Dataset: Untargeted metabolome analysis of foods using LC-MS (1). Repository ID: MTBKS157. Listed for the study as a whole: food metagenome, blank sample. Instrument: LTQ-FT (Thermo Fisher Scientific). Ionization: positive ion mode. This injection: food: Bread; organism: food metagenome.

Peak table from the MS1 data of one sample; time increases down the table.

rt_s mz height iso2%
3636 894.110 1.1e4 -
3636 640.392 8.1e3 -
3641 551.389 8.6e3 -
3643 643.237 9.9e3 -
3649 189.148 4.1e4 -
3649 171.138 8.5e3 -
3652 318.299 1.5e4 -
3657 551.348 2.5e4 -
3657 573.324 1.2e4 -
3660 392.281 1.1e4 -
3663 382.314 1.4e4 -
3667 764.958 1.1e4 -
3669 365.316 4.6e4 -
3672 317.128 8.0e3 -
3675 383.327 2.1e4 -
3678 790.548 1.1e4 -
3678 838.560 1.0e4 -
3681 395.289 5.1e4 -
3681 360.238 8.8e3 -
3684 440.268 1.5e4 -
3686 725.530 1.8e4 -
3689 333.264 2.6e4 -
3689 316.283 9.8e3 -
3689 364.269 8.9e3 -
3692 378.248 2.1e4 -
3692 396.259 9.0e3 -
3692 750.376 8.8e3 -
3695 843.093 1.4e4 -
3695 332.279 1.3e4 -
3697 381.311 3.3e4 -
3700 573.324 5.2e4 -
3704 426.193 6.1e4 -
3708 1098.556 6.3e4 -
3708 756.411 2.8e4 -
3708 226.127 1.6e4 -
3712 376.305 4.5e4 -
3712 959.679 4.0e4 -
3712 1124.105 3.7e4 -
3712 688.450 3.5e4 -
3712 394.605 3.2e4 -
